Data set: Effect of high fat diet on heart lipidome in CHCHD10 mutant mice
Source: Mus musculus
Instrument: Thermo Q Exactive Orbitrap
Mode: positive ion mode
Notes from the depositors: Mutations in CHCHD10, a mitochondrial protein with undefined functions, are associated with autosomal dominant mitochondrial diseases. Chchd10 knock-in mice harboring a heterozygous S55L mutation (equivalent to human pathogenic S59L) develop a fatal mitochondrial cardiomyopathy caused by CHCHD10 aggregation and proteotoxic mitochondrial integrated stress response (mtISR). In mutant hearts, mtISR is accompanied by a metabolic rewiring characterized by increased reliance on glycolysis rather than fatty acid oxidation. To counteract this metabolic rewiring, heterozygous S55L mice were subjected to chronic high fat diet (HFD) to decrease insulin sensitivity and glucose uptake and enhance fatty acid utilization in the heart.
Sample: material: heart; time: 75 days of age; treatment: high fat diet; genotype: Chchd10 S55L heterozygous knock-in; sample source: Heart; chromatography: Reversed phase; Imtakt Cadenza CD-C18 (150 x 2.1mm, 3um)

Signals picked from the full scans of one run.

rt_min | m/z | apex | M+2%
18.70 | 787.542 | 2.0e7 | -
18.72 | 809.583 | 2.0e7 | -
18.78 | 750.543 | 1.7e8 | 13
18.78 | 848.618 | 9.8e6 | -
18.78 | 780.551 | 6.4e6 | -
18.80 | 808.580 | 3.6e7 | -
18.82 | 824.616 | 7.0e6 | -
18.84 | 776.558 | 4.5e7 | -
18.86 | 718.537 | 7.4e7 | 11
18.88 | 862.630 | 7.3e7 | 18
18.90 | 796.620 | 6.0e7 | 14
18.90 | 820.620 | 2.7e7 | -
18.90 | 791.536 | 8.4e6 | -
18.93 | 768.553 | 2.3e9 | 13
18.93 | 627.534 | 4.0e7 | 10
18.95 | 836.615 | 1.7e9 | 16
18.95 | 733.621 | 3.3e7 | 9
18.95 | 790.531 | 1.6e7 | -
18.95 | 822.634 | 1.4e7 | -
18.95 | 738.543 | 9.0e6 | 16
18.97 | 794.568 | 1.4e8 | 14
18.99 | 748.584 | 2.2e7 | 12
19.03 | 812.615 | 1.7e9 | 14
19.03 | 718.574 | 4.2e7 | -
19.07 | 774.600 | 1.2e8 | 14
19.07 | 744.588 | 1.0e8 | -
19.09 | 745.620 | 6.2e7 | 12
19.09 | 794.605 | 5.7e7 | -
19.11 | 824.615 | 6.3e7 | 16
19.14 | 766.535 | 1.9e7 | -
19.18 | 744.554 | 1.5e9 | 12
19.18 | 603.535 | 3.8e7 | 9
19.20 | 520.509 | 4.5e7 | 7
19.20 | 538.519 | 2.7e7 | 9
19.20 | 806.569 | 1.2e7 | -
19.20 | 802.574 | 8.3e6 | 18
19.22 | 776.558 | 6.9e8 | -
19.22 | 720.590 | 1.1e8 | 11
19.22 | 782.568 | 6.4e6 | -
19.24 | 752.558 | 1.4e8 | -
19.24 | 771.637 | 2.5e7 | -
19.24 | 658.540 | 1.0e7 | -
19.26 | 746.605 | 2.0e8 | 12
19.28 | 798.539 | 9.8e6 | -
19.32 | 796.620 | 8.0e7 | 14
19.34 | 800.615 | 1.8e8 | 15
19.34 | 822.635 | 1.7e7 | 12
19.34 | 770.605 | 1.5e7 | -
19.34 | 860.613 | 8.5e6 | -
19.36 | 610.184 | 2.9e7 | 38
19.37 | 838.631 | 1.0e9 | 16
19.37 | 546.524 | 1.7e7 | 8
19.37 | 564.535 | 1.3e7 | 8
19.37 | 820.584 | 8.4e6 | -
19.39 | 1187.750 | 3.0e7 | -
19.39 | 862.630 | 2.5e7 | -
19.39 | 337.273 | 7.7e6 | -
19.43 | 794.569 | 1.1e9 | 14
19.43 | 653.550 | 1.5e7 | 12
19.43 | 766.611 | 7.0e6 | -
19.45 | 755.574 | 1.2e7 | -
19.45 | 608.525 | 9.7e6 | 9
19.49 | 770.569 | 1.3e8 | 13
19.49 | 816.550 | 1.8e7 | 16
19.51 | 864.646 | 1.6e7 | -
19.55 | 772.621 | 2.1e7 | 13
19.55 | 820.620 | 2.1e7 | -
19.57 | 634.540 | 1.1e8 | 10
19.57 | 782.568 | 1.5e7 | -
19.57 | 617.513 | 1.3e7 | 11
19.57 | 850.630 | 1.2e7 | 18
19.57 | 1169.737 | 7.9e6 | 30
19.59 | 663.453 | 1.6e8 | 12
19.59 | 764.573 | 7.4e7 | 18
19.59 | 750.559 | 3.3e7 | -
19.59 | 680.480 | 3.0e7 | 14
19.59 | 599.503 | 1.9e7 | 11
19.59 | 774.542 | 8.7e6 | -
19.59 | 1189.754 | 7.1e6 | -
19.60 | 762.600 | 7.5e8 | 12
19.60 | 752.559 | 4.3e8 | 13
19.60 | 702.543 | 4.6e7 | 10
19.60 | 784.580 | 7.0e6 | -
19.62 | 778.574 | 1.0e8 | -
19.62 | 826.628 | 7.9e6 | 17
19.66 | 788.692 | 3.0e7 | 14
19.66 | 788.555 | 2.7e7 | 16
19.70 | 788.616 | 4.5e9 | 14
19.72 | 865.649 | 8.9e6 | -
19.76 | 759.637 | 4.6e8 | 12
19.76 | 536.612 | 1.3e7 | 11
19.80 | 811.667 | 1.9e8 | 15
19.80 | 758.568 | 1.1e7 | -
19.80 | 822.634 | 8.6e6 | -
19.82 | 796.584 | 1.8e8 | 14
19.82 | 755.578 | 1.0e7 | -
19.82 | 820.583 | 7.2e6 | -
19.83 | 814.631 | 8.4e8 | 15
19.85 | 780.590 | 2.3e7 | 13
19.87 | 785.653 | 1.6e8 | 13
